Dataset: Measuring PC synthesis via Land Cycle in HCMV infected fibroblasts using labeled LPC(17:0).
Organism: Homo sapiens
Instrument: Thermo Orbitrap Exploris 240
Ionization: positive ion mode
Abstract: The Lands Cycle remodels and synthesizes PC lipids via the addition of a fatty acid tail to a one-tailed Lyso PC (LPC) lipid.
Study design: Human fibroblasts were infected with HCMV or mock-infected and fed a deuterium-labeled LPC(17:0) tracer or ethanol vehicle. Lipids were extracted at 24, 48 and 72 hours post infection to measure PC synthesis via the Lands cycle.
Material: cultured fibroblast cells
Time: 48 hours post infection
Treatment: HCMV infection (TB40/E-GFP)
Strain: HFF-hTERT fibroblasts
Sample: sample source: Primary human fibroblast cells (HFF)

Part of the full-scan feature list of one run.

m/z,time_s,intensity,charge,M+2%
1945.521,774,7.3e4,-,-
942.826,774,6.2e4,1,-
743.610,775,2.6e5,1,-
923.803,775,8.4e4,1,-
677.620,775,1.5e5,1,-
1430.244,775,7.0e4,-,-
1006.879,776,9.8e4,-,-
760.696,776,8.7e4,-,-
838.785,776,6.0e4,-,-
901.761,777,2.3e5,1,-
579.534,777,6.9e4,-,-
950.910,778,4.5e5,1,28
922.878,778,3.2e5,1,19
798.711,778,2.9e5,1,21
1347.159,778,1.5e5,-,-
882.806,778,1.4e5,1,-
803.667,778,1.2e5,1,-
1040.957,779,3.4e5,1,33
961.818,779,1.8e5,1,-
703.636,779,6.4e4,-,-
956.863,779,7.6e5,1,-
715.636,780,4.0e5,1,-
794.774,780,3.1e5,1,14
710.680,780,3.0e5,1,-
752.727,780,6.1e4,-,-
976.925,781,4.3e5,1,26
948.894,781,2.8e5,1,-
983.882,781,2.8e5,-,-
927.776,781,1.8e5,1,-
1348.165,781,1.2e5,1,-
1066.973,782,1.0e5,1,-
821.638,782,6.6e4,1,-
818.774,783,6.1e5,1,22
769.625,783,5.4e5,1,14
790.743,783,4.9e5,1,14
775.706,783,3.5e5,1,-
830.774,783,1.6e5,1,-
804.758,783,1.5e5,1,-
1484.315,783,9.0e4,1,-
731.669,783,6.7e4,-,-
982.879,784,3.5e5,-,-
1017.786,784,1.0e5,2,-
937.818,786,3.4e5,1,26
944.863,786,2.1e5,1,-
741.652,786,1.3e5,1,-
1028.957,786,1.1e5,1,-
1018.858,786,7.4e4,1,-
1002.941,787,1.9e5,1,-
736.696,787,1.5e5,1,-
820.790,787,1.1e5,1,-
953.792,787,8.6e4,1,-
968.842,788,2.4e5,1,-
974.910,788,1.4e5,1,-
894.847,788,1.4e5,1,-
1052.936,788,1.3e5,1,-
970.878,788,1.2e5,-,-
922.915,788,1.1e5,1,-
838.821,788,9.4e4,1,-
1032.894,788,5.9e4,1,-
858.805,789,6.4e5,1,23
779.667,789,5.0e5,1,17
795.641,790,1.1e5,1,-
816.758,790,1.1e5,1,-
844.790,790,1.0e5,1,-
719.610,791,1.1e5,1,-
768.759,791,8.6e4,1,-
740.728,791,7.1e4,-,-
1065.940,791,6.8e4,-,-
1092.988,791,6.3e4,-,-
782.774,792,5.4e5,1,24
698.680,792,3.4e5,1,-
1078.952,792,3.3e5,1,37
869.792,792,8.3e4,1,-
994.857,793,7.4e5,1,29
958.879,793,6.6e5,1,-
1042.973,793,3.3e5,1,32
864.837,793,1.6e5,1,-
963.834,793,1.4e5,1,21
999.813,793,1.4e5,1,-
948.931,793,1.4e5,1,-
1411.303,793,7.4e4,-,-
894.826,793,2.5e5,1,24
920.863,793,1.7e5,1,23
978.920,793,1.1e5,1,-
1008.894,793,9.8e4,1,-
780.758,793,7.2e4,-,-
904.743,793,6.5e4,-,-
745.625,794,3.6e5,1,15
794.774,794,3.5e5,1,21
766.743,794,2.7e5,1,-
1436.315,794,2.1e5,1,61
751.706,794,1.3e5,-,-
1432.363,794,8.7e4,-,-
1004.955,794,7.8e4,1,-
806.774,794,7.1e4,1,-
797.638,794,6.9e4,1,-
781.762,794,6.3e4,-,-
762.711,795,2.7e5,1,-
767.667,795,1.7e5,1,34
846.805,795,1.4e5,1,-
944.842,795,9.5e4,1,-
1054.796,795,9.1e4,2,-
800.727,796,1.7e5,1,-
834.826,796,1.1e5,1,-
490.389,796,6.5e4,-,-
1373.178,797,2.0e5,1,-
805.683,797,1.2e5,-,-
884.820,797,1.1e5,1,-
1020.873,797,6.7e4,1,-
946.878,798,1.9e5,1,-
925.797,798,8.7e4,1,-
1030.973,798,8.1e4,1,-
970.857,798,4.3e5,1,29
920.842,798,3.6e5,1,24
1004.936,798,1.6e5,1,38
1054.951,799,2.4e5,1,34
975.813,799,8.7e4,1,-
1068.989,800,1.6e5,1,35
792.758,800,1.4e5,1,-
989.850,800,7.4e4,1,-
913.818,801,3.6e5,1,19
771.641,801,2.0e5,1,-
820.790,801,1.8e5,1,-
978.941,801,1.8e5,1,-
1375.191,801,1.7e5,1,40
951.913,801,9.0e4,-,-
950.910,801,8.7e4,-,-
777.721,801,8.6e4,-,-
929.792,801,7.4e4,-,-
1001.829,801,7.2e4,-,-
996.873,802,3.3e5,1,31
1080.967,802,1.4e5,1,-
826.743,803,2.2e5,1,30
910.836,803,1.3e5,1,-
832.701,803,1.1e5,-,-
831.698,803,1.0e5,-,-
946.858,804,1.8e5,1,-
1091.806,804,1.2e5,2,-
1030.951,804,1.1e5,1,33
1018.972,805,4.8e5,1,28
939.834,805,1.9e5,1,29
1010.910,805,1.2e5,-,-
1004.957,805,1.1e5,1,-
976.925,805,7.8e4,1,-
908.842,806,6.3e4,-,-
743.667,807,3.2e5,1,-
738.712,807,2.9e5,1,-
822.806,807,2.5e5,1,25
601.486,807,6.9e4,-,-
369.352,808,7.3e5,-,-
797.656,808,3.9e5,1,16
846.805,808,3.1e5,1,25
965.850,808,2.6e5,1,29
803.738,808,1.5e5,1,-
1030.972,808,1.2e5,1,-
858.805,808,9.7e4,-,-
832.790,808,8.5e4,-,-
1002.941,808,7.9e4,-,-
1022.889,808,7.5e4,-,-
808.790,808,6.1e4,-,-
1034.910,808,6.1e4,1,-
818.774,809,2.6e5,1,-
934.857,809,9.7e4,1,-
833.793,809,7.5e4,-,-
981.824,809,6.2e4,-,-
1044.988,811,6.0e5,1,27
484.275,811,6.1e4,-,-
986.910,812,7.4e5,1,-
1071.004,812,3.5e5,1,28
764.727,812,1.2e5,1,-
769.684,812,1.0e5,-,-
848.821,812,9.3e4,1,-
866.852,812,8.0e4,-,-
1056.989,812,7.0e4,1,-
991.865,813,1.3e5,1,-
1011.913,813,8.4e4,-,-
922.878,813,7.4e4,1,-
950.946,813,7.1e4,-,-
1006.972,813,6.5e4,-,-
896.841,814,2.3e5,1,-
980.936,814,1.3e5,1,-
1128.815,814,1.0e5,2,-
802.743,815,1.7e5,-,-
807.698,815,8.8e4,1,-
972.873,816,2.8e5,1,22
1056.967,816,1.8e5,1,36
1401.209,816,1.7e5,1,-
948.894,816,1.5e5,1,-
886.836,816,1.1e5,1,-
1032.988,816,1.0e5,1,-
977.829,816,7.9e4,-,-
892.868,816,7.8e4,1,-
1485.302,816,7.4e4,-,-
546.360,816,7.4e4,-,-
1487.313,816,6.8e4,1,-
768.707,816,6.1e4,-,-
429.146,816,9.7e4,-,-
976.962,816,7.2e4,1,-
1036.925,816,6.8e4,1,-
1006.951,817,5.9e5,1,30
